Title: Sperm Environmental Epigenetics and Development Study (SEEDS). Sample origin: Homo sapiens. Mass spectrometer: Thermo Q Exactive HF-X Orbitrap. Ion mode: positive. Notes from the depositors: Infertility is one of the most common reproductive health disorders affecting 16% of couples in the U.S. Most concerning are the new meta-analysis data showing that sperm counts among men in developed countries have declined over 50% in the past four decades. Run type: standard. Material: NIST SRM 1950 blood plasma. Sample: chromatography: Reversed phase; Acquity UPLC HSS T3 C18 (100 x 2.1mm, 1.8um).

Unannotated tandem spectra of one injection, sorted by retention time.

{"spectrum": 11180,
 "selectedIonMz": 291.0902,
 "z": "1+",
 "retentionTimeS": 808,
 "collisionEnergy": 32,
 "mz": [56.9651, 71.9519, 72.9598, 84.9598, 115.0070, 217.0929, 218.8684, 231.0737, 233.0854, 247.0614, 251.0963, 263.0969, 281.1061, 291.0901],
 "intensity": [38.79, 7.06, 20.20, 17.98, 7.10, 3.13, 4.15, 3.88, 19.25, 3.20, 5.97, 6.18, 84.77, 100.00]}

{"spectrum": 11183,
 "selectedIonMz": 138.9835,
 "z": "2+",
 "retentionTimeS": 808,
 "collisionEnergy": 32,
 "mz": [72.9289, 81.0322, 132.7706, 177.4058],
 "intensity": [98.34, 96.24, 100.00, 79.30]}

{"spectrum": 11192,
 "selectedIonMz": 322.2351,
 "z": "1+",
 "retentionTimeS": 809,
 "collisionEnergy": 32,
 "mz": [56.9652, 72.9598, 84.9600, 190.8740, 208.8833, 218.8694, 233.0855, 281.1060, 290.2090, 291.0904, 299.1161, 308.9374, 309.1009, 322.2372],
 "intensity": [14.83, 9.19, 6.90, 5.69, 12.06, 5.79, 9.53, 36.89, 62.16, 100.00, 19.25, 8.88, 17.97, 60.40]}

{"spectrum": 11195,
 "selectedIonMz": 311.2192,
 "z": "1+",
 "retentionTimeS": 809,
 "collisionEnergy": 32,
 "mz": [84.9594, 96.9369, 161.1325, 197.0269, 208.8840, 221.0640, 223.0752, 251.1073, 263.0399, 265.0533, 281.0443, 296.9163, 301.1228, 311.2196],
 "intensity": [1.66, 0.69, 4.58, 0.73, 0.76, 3.39, 0.77, 0.86, 3.28, 4.13, 0.70, 0.80, 0.83, 100.00]}

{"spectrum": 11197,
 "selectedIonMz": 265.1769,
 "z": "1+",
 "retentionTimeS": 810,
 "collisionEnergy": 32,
 "mz": [57.0700, 132.9955, 195.0109, 208.9923, 209.9992, 217.0328, 220.9962, 227.9537, 233.0277, 241.0179, 247.0044, 261.0404, 263.0374, 265.1795],
 "intensity": [5.33, 17.35, 5.43, 6.88, 4.41, 9.63, 8.27, 5.30, 10.26, 6.86, 15.54, 16.05, 100.00, 93.07]}

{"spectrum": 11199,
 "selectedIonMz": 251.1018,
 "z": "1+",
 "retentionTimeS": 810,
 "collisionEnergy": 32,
 "mz": [98.9847, 116.9844, 167.0858, 173.0124, 182.9955, 193.0165, 195.0321, 195.0805, 215.0366, 217.0527, 219.0676, 223.0751, 243.0435, 251.1026],
 "intensity": [8.91, 5.15, 14.70, 4.56, 6.71, 10.28, 12.51, 10.94, 7.56, 10.85, 37.35, 16.28, 5.57, 100.00]}

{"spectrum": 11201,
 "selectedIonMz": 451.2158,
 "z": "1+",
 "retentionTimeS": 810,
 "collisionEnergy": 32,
 "mz": [56.9650, 71.9520, 72.9594, 80.9473, 115.0070, 161.1329, 204.0101, 233.0839, 251.0946, 281.1054, 295.1230, 299.1158, 440.9236, 451.2139],
 "intensity": [22.14, 3.53, 13.18, 3.36, 5.32, 4.51, 3.61, 11.93, 3.79, 36.77, 3.28, 19.31, 3.06, 100.00]}

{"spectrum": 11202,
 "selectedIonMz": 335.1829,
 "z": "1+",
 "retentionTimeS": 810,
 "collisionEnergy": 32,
 "mz": [161.1336, 193.0844, 220.1055, 289.1338, 303.0423, 303.1413, 317.1701, 321.0550],
 "intensity": [46.56, 18.90, 20.11, 10.21, 11.26, 11.76, 100.00, 40.64]}

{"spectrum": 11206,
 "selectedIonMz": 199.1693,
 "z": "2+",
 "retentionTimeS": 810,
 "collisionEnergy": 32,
 "mz": [74.0968, 74.9379, 88.9531, 91.9406, 92.9481, 104.9482, 106.9638, 116.9600, 120.9433, 132.9437, 134.9587, 152.9694, 166.9555, 166.9855],
 "intensity": [9.68, 10.12, 15.44, 14.53, 4.63, 48.41, 95.80, 10.18, 6.42, 15.20, 90.19, 100.00, 4.97, 4.88]}

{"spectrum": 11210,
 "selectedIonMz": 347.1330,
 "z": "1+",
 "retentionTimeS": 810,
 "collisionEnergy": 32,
 "mz": [80.9475, 161.1305, 163.0249, 206.9292, 219.1974, 233.0665, 245.0657, 271.1145, 273.1038, 289.1276, 298.9451, 317.3321, 333.1121],
 "intensity": [24.10, 60.68, 17.80, 20.17, 16.03, 34.23, 19.56, 52.95, 18.77, 100.00, 18.27, 19.14, 63.94]}

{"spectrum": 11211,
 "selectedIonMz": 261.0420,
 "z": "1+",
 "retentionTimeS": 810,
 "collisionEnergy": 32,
 "mz": [84.9597, 135.0131, 153.0241, 186.9325, 193.0157, 201.0457, 215.0373, 215.0957, 231.0340, 233.1065, 245.0112, 247.0523, 259.0243, 261.0429],
 "intensity": [37.96, 65.54, 33.47, 17.73, 19.51, 23.33, 47.67, 25.87, 47.50, 42.54, 65.10, 27.57, 17.72, 100.00]}

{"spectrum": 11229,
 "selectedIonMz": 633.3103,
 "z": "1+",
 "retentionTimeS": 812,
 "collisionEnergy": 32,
 "mz": [80.9485, 199.0219, 281.2455, 302.7808, 457.2774, 599.8806, 633.3090],
 "intensity": [13.46, 28.42, 100.00, 10.71, 92.58, 9.26, 17.68]}

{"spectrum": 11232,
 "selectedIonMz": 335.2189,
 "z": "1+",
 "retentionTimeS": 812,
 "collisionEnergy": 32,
 "mz": [56.9650, 95.0849, 107.0850, 121.1006, 135.1171, 144.9975, 157.0529, 175.0662, 191.1790, 216.8740, 303.1210, 303.1969, 321.1294, 335.2153],
 "intensity": [6.22, 6.86, 5.85, 8.54, 17.81, 8.40, 6.24, 5.59, 5.46, 4.73, 18.73, 8.04, 19.08, 100.00]}

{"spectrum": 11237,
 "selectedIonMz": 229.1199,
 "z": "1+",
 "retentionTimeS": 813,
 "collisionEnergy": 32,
 "mz": [81.0698, 84.9601, 95.0863, 136.9538, 152.9305, 166.9477, 168.9263, 169.9233, 182.9419, 186.9355, 196.9537, 200.9508, 204.9431, 214.9661],
 "intensity": [24.85, 60.13, 29.89, 37.47, 29.11, 49.15, 54.63, 23.98, 90.16, 45.76, 100.00, 29.77, 39.55, 66.04]}

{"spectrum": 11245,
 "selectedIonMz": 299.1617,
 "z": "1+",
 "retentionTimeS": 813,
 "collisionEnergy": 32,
 "mz": [299.1617],
 "intensity": [100.00]}

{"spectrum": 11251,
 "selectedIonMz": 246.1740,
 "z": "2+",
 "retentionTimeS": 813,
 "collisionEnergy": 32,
 "mz": [56.9648, 95.0855, 107.0854, 121.1016, 135.1169, 157.0541, 175.0638, 183.9124, 199.9441, 201.9227, 213.9582, 217.9537, 231.9657, 257.1414],
 "intensity": [21.34, 15.26, 25.34, 18.82, 62.94, 68.99, 78.91, 100.00, 37.77, 17.50, 25.54, 51.81, 21.52, 26.71]}

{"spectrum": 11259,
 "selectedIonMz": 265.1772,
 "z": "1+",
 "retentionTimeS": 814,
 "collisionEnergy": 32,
 "mz": [72.9379, 84.9597, 96.9377, 146.9747, 190.9860, 202.9860, 206.8671, 208.8824, 220.9949, 227.9524, 232.9396, 232.9949, 250.8977, 251.0108],
 "intensity": [61.14, 57.12, 44.88, 86.41, 40.60, 100.00, 49.11, 49.04, 95.73, 84.56, 41.53, 69.32, 38.58, 80.00]}

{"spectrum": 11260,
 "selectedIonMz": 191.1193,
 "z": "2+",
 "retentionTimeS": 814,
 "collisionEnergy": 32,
 "mz": [69.0696, 83.0856, 93.0700, 107.0859, 109.1018, 119.0851, 121.1013, 126.9259, 127.9563, 135.1168, 145.9669, 149.1326],
 "intensity": [2.99, 8.63, 2.95, 9.85, 3.16, 4.17, 17.96, 3.54, 7.95, 100.00, 5.68, 8.98]}

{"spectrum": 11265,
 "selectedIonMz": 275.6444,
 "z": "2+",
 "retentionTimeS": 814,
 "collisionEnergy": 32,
 "mz": [84.9598, 104.1070, 129.5247, 148.5323, 157.5375, 184.0729, 229.6205, 240.0984, 247.1217, 266.6397, 267.1403, 275.6450, 293.1795, 311.1896],
 "intensity": [18.92, 27.55, 29.52, 65.16, 50.54, 35.52, 21.15, 28.54, 30.88, 64.91, 14.15, 100.00, 12.62, 19.24]}

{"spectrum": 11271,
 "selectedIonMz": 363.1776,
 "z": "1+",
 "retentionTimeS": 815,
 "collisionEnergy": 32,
 "mz": [197.0157, 218.8618, 303.1564, 331.1512, 363.1745],
 "intensity": [4.39, 5.08, 5.82, 10.73, 100.00]}

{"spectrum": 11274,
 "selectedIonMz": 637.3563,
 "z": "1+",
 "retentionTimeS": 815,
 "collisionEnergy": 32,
 "mz": [461.3239, 637.3568],
 "intensity": [100.00, 25.39]}

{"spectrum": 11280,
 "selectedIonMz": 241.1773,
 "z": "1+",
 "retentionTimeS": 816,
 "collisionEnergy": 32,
 "mz": [84.9593, 99.0806, 105.0330, 155.8483, 182.9401, 183.9126, 200.8763, 208.9850, 212.9735, 229.0054, 241.1775],
 "intensity": [1.31, 1.07, 1.29, 0.58, 0.89, 3.66, 0.60, 1.48, 0.74, 0.60, 100.00]}

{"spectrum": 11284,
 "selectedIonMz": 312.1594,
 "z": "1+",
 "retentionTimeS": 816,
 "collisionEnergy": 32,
 "mz": [69.0703, 84.0807, 86.0965, 112.0757, 131.0498, 141.0700, 161.0600, 164.1086, 169.0649, 197.0603, 199.0750, 227.0702, 299.0626, 312.1571],
 "intensity": [8.14, 3.93, 4.58, 36.33, 6.38, 15.01, 4.51, 5.38, 40.77, 16.65, 16.20, 100.00, 7.86, 29.27]}

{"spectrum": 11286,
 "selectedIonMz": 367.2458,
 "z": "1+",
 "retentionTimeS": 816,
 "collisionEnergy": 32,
 "mz": [80.9480, 335.2211, 367.2440],
 "intensity": [3.75, 5.29, 100.00]}

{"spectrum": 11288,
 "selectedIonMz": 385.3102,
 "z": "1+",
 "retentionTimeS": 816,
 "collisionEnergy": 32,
 "mz": [95.0851, 107.0859, 109.1020, 135.1163, 145.1035, 159.1190, 161.1315, 175.0452, 187.1490, 213.1650, 241.1978, 253.1952, 367.3044, 385.3127],
 "intensity": [12.95, 10.10, 13.43, 12.34, 12.63, 12.85, 15.73, 11.25, 10.78, 11.12, 11.96, 17.19, 10.99, 100.00]}

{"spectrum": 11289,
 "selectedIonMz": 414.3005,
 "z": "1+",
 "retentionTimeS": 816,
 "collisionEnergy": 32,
 "mz": [76.0396, 107.0855, 121.1012, 135.1170, 147.1174, 149.1320, 158.0815, 161.1317, 201.1641, 211.1495, 215.1789, 321.2574, 339.2682, 414.2959],
 "intensity": [17.04, 7.99, 8.47, 11.99, 8.18, 8.83, 10.11, 9.74, 9.68, 8.71, 14.16, 23.95, 35.18, 100.00]}

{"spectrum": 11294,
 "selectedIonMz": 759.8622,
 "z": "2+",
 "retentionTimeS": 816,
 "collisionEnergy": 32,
 "mz": [397.9095, 405.8764, 439.9127, 440.9138, 538.8762, 584.8989, 596.8969, 598.8925, 599.8933, 600.8908, 612.8900, 757.8645, 920.8400, 921.8586],
 "intensity": [9.64, 12.55, 43.53, 8.58, 6.96, 9.16, 9.29, 100.00, 31.52, 8.62, 9.22, 22.13, 10.24, 7.23]}

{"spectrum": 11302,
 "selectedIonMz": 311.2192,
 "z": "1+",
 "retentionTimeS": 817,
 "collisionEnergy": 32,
 "mz": [80.9480, 84.9597, 112.0757, 146.9740, 169.0633, 208.8833, 220.8836, 225.0439, 226.0598, 227.0706, 247.7620, 284.8803, 296.9160, 311.2196],
 "intensity": [1.35, 2.75, 1.04, 0.77, 0.94, 1.51, 0.98, 1.24, 0.87, 2.16, 0.74, 1.66, 1.36, 100.00]}

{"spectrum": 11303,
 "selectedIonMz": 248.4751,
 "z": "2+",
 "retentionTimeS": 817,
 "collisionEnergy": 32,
 "mz": [80.9483, 84.9601, 99.0801, 163.0405, 170.9580, 174.9004, 184.8867, 188.9690, 202.8948, 202.9831, 216.0160, 220.9066, 220.9911, 227.4532],
 "intensity": [21.83, 20.43, 30.32, 20.96, 31.34, 20.65, 26.97, 50.75, 81.88, 50.67, 21.99, 100.00, 29.69, 19.98]}

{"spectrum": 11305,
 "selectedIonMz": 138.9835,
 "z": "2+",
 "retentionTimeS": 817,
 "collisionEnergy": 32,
 "mz": [59.4266, 131.1876],
 "intensity": [74.51, 100.00]}

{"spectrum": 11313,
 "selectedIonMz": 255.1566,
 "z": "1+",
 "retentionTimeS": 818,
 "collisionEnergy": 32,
 "mz": [80.9477, 84.9597, 139.0722, 146.9788, 164.9876, 168.9249, 194.9997, 196.9571, 208.9777, 213.0098, 222.9944, 226.9847, 240.9382, 241.0043],
 "intensity": [11.90, 100.00, 16.83, 13.34, 24.79, 12.20, 25.54, 16.16, 38.57, 51.12, 49.15, 30.20, 13.34, 41.38]}

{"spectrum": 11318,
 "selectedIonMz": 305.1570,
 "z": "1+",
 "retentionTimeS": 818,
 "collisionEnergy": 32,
 "mz": [51.9401, 67.9352, 201.8643, 202.8734, 203.8815, 218.8687, 219.8739, 220.8839, 221.8814, 234.8985, 242.9034, 276.8514, 290.9639, 305.1599],
 "intensity": [5.98, 10.77, 11.67, 27.37, 10.08, 40.33, 12.33, 42.31, 5.13, 7.27, 4.73, 8.33, 11.41, 100.00]}

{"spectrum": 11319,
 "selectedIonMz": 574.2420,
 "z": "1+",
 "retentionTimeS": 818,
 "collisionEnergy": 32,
 "mz": [80.9482, 142.9386, 454.1702, 454.2917, 476.2759, 574.2374],
 "intensity": [6.43, 7.16, 2.98, 100.00, 6.95, 4.75]}

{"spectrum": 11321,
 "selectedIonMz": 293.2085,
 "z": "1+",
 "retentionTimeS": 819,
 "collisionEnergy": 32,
 "mz": [202.8740, 293.2088],
 "intensity": [0.73, 100.00]}

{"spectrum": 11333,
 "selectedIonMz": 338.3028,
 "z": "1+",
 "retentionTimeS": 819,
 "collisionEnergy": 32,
 "mz": [63.8945, 82.9455, 189.1275, 202.8733, 203.8751, 218.8713, 219.8706, 220.8804, 304.9414, 310.9320, 312.7231, 322.9534],
 "intensity": [28.45, 31.78, 37.89, 100.00, 45.35, 78.80, 88.77, 77.25, 63.63, 72.30, 41.06, 95.13]}

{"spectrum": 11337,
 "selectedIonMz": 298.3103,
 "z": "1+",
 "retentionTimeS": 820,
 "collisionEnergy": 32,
 "mz": [57.9351, 84.9595, 88.0754, 191.8629, 203.8662, 253.8646, 269.9889, 270.8154, 271.8746, 282.0543, 283.9167, 284.0302, 298.3082],
 "intensity": [7.37, 6.18, 10.38, 4.19, 8.52, 50.05, 5.20, 6.88, 8.25, 10.40, 9.34, 18.20, 100.00]}

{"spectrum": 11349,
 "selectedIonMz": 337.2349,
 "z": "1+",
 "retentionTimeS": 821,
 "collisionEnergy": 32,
 "mz": [139.0741, 190.8702, 202.8735, 208.8845, 218.8674, 219.8732, 220.8845, 248.8805, 258.8630, 290.9648, 308.8957, 308.9698, 322.9241, 337.2386],
 "intensity": [5.08, 5.09, 17.05, 12.84, 30.66, 5.82, 17.93, 5.87, 7.20, 10.10, 5.29, 11.52, 11.69, 100.00]}

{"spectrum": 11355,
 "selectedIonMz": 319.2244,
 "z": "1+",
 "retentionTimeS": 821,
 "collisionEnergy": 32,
 "mz": [51.9404, 67.9353, 84.9377, 84.9601, 201.8669, 202.8736, 203.8793, 218.8682, 219.8742, 220.8837, 234.9018, 287.1551, 304.9406, 319.2249],
 "intensity": [7.34, 9.37, 10.75, 8.50, 12.52, 45.14, 13.38, 49.41, 13.65, 74.27, 9.27, 7.88, 20.83, 100.00]}

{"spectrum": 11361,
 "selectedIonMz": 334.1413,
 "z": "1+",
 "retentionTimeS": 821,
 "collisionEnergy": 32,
 "mz": [94.9378, 249.1061, 274.9341],
 "intensity": [76.25, 100.00, 95.87]}

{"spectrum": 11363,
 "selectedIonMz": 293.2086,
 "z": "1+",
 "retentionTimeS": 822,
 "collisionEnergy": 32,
 "mz": [80.9477, 84.9379, 84.9594, 132.9589, 189.0054, 202.8729, 218.8696, 220.8804, 229.0727, 248.8981, 264.8240, 265.8244, 266.9089, 279.9146],
 "intensity": [17.43, 25.57, 51.79, 25.05, 24.41, 47.43, 38.24, 100.00, 27.43, 53.68, 53.07, 29.93, 24.00, 20.31]}

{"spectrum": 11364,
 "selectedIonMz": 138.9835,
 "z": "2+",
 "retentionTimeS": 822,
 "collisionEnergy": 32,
 "mz": [130.3484, 157.3137, 172.2618, 253.7730],
 "intensity": [98.83, 93.69, 100.00, 97.92]}

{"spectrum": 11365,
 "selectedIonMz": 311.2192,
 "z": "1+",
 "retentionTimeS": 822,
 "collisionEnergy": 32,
 "mz": [84.9599, 112.0759, 169.0656, 185.0426, 186.0495, 199.0758, 208.8835, 225.0482, 226.0633, 227.0704, 294.0531, 295.0579, 296.9169, 311.2199],
 "intensity": [2.79, 1.80, 2.76, 6.37, 1.71, 1.27, 1.42, 1.59, 3.88, 4.25, 20.42, 1.48, 1.85, 100.00]}

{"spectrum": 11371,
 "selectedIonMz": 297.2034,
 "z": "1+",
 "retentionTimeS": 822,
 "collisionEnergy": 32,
 "mz": [73.0470, 84.9600, 208.8844, 253.8650, 265.0211, 265.1798, 267.0027, 268.8227, 279.1971, 281.0495, 283.0293, 283.1566, 285.0447, 297.2041],
 "intensity": [16.24, 19.39, 13.26, 41.78, 30.56, 76.69, 22.44, 28.47, 29.14, 44.44, 95.42, 15.21, 22.87, 100.00]}

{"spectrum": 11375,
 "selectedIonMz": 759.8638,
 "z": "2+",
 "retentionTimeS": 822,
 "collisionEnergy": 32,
 "mz": [291.8060, 397.9065, 405.8789, 435.9229, 439.9141, 440.9219, 584.9000, 596.8948, 598.8896, 599.8900, 600.8832, 612.8904, 757.8817, 920.8334],
 "intensity": [10.22, 8.57, 11.92, 11.96, 47.88, 11.13, 11.10, 18.36, 100.00, 31.32, 12.20, 13.04, 30.03, 12.12]}

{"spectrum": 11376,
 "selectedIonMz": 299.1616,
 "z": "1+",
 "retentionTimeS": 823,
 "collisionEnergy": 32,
 "mz": [84.9598, 140.8696, 253.8485, 255.8625, 271.8569, 272.8567, 281.0522, 283.0446, 285.0338, 285.1365, 299.1587],
 "intensity": [6.46, 3.06, 5.98, 5.95, 4.49, 3.70, 4.05, 5.31, 8.14, 3.85, 100.00]}

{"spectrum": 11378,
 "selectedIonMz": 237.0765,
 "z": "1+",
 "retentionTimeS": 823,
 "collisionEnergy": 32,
 "mz": [84.9596, 91.0565, 99.0802, 179.9184, 179.9627, 193.9764, 195.9117, 196.9192, 197.9270, 208.0686, 223.9440, 224.0638, 224.9594, 225.0435],
 "intensity": [9.74, 8.51, 23.13, 11.05, 10.61, 9.80, 10.72, 11.00, 25.29, 20.89, 15.39, 100.00, 15.91, 10.48]}

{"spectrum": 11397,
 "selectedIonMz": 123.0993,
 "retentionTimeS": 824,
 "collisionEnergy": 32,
 "mz": [59.9304, 60.9383, 76.9332, 77.9406, 81.0696, 90.9034, 90.9486, 93.9359, 94.9437, 95.0486, 106.9436, 108.9592, 109.9663, 113.0186],
 "intensity": [10.00, 22.78, 10.17, 6.03, 10.65, 28.39, 17.43, 18.18, 10.31, 10.30, 100.00, 63.87, 5.55, 12.57]}

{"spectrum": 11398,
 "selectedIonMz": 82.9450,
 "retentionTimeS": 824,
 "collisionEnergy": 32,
 "mz": [55.0545, 56.0498],
 "intensity": [100.00, 53.90]}

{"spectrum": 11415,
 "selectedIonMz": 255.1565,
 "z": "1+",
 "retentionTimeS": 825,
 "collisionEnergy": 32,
 "mz": [80.9481, 84.9597, 146.9789, 164.9885, 190.9684, 194.9993, 196.9581, 208.9791, 213.0101, 222.9941, 226.9841, 231.0212, 240.9391, 241.0054],
 "intensity": [11.74, 100.00, 12.31, 21.75, 14.39, 24.01, 11.74, 40.65, 50.49, 53.61, 28.56, 13.02, 14.05, 30.37]}

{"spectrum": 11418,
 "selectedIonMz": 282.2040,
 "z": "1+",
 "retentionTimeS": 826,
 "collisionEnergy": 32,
 "mz": [84.9597, 86.9110, 250.1778, 253.8833],
 "intensity": [8.98, 4.14, 100.00, 5.91]}

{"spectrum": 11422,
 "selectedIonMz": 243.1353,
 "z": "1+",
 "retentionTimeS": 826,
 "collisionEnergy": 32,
 "mz": [84.9600, 99.0806, 166.9477, 182.9423, 196.9204, 196.9674, 202.8755, 210.9367, 210.9812, 211.0631, 214.9707, 220.8844, 229.0737, 243.1362],
 "intensity": [13.04, 12.92, 9.99, 11.02, 13.75, 18.82, 16.66, 10.39, 14.92, 10.35, 11.12, 27.98, 55.47, 100.00]}

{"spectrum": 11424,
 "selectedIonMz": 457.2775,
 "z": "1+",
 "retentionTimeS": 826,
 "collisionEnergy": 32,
 "mz": [121.0991, 203.8802, 204.8803, 281.2465, 347.9659, 457.2771],
 "intensity": [17.79, 20.95, 17.20, 73.54, 17.32, 100.00]}

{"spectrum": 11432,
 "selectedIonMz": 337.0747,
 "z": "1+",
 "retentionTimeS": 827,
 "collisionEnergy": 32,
 "mz": [127.0367, 129.0518, 202.8747, 218.8689, 337.0775],
 "intensity": [41.91, 13.58, 6.59, 7.13, 100.00]}

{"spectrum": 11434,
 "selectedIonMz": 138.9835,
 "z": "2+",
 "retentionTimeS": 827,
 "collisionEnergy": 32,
 "mz": [103.8261, 113.9431, 154.8018],
 "intensity": [94.04, 100.00, 79.57]}

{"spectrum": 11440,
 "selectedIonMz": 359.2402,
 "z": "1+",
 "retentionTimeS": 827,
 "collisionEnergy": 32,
 "mz": [80.9485, 90.0397, 313.2026, 359.2401],
 "intensity": [1.31, 1.21, 1.27, 100.00]}

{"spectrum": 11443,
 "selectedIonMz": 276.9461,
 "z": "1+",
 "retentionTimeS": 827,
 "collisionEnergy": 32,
 "mz": [57.0702, 179.1067, 219.1379, 235.1692],
 "intensity": [9.70, 14.66, 2.78, 100.00]}

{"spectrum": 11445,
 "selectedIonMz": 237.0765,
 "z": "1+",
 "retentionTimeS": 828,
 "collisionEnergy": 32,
 "mz": [84.9585, 99.0797, 126.0912, 164.0713, 179.9632, 180.9262, 182.0811, 195.9128, 196.9212, 197.9289, 208.0695, 210.9383, 224.0654, 224.9587],
 "intensity": [9.53, 13.45, 13.27, 13.77, 8.28, 9.12, 16.50, 13.05, 12.89, 17.48, 18.46, 9.44, 100.00, 8.33]}

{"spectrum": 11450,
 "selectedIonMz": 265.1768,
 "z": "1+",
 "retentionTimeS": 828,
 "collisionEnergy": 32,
 "mz": [80.9476, 84.9596, 146.9746, 202.9843, 206.8659, 208.8830, 220.9955, 224.8767, 227.9524, 232.9962, 234.9597, 236.9574, 251.0082, 265.1756],
 "intensity": [6.63, 13.28, 12.83, 16.20, 6.20, 13.35, 22.88, 11.55, 18.03, 10.88, 9.32, 12.67, 9.06, 100.00]}

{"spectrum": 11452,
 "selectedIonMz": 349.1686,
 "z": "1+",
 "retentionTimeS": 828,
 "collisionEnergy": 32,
 "mz": [84.9597, 102.9702, 261.0809, 272.9817, 279.0894, 317.1421, 335.1522],
 "intensity": [100.00, 6.49, 2.29, 6.57, 4.38, 32.15, 79.44]}

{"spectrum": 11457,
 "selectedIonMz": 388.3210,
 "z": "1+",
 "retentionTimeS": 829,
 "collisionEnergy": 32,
 "mz": [50.0349, 79.0546, 80.9477, 95.0858, 99.0439, 117.0703, 119.0865, 269.2502],
 "intensity": [32.52, 56.64, 55.00, 43.16, 100.00, 44.69, 40.55, 48.71]}
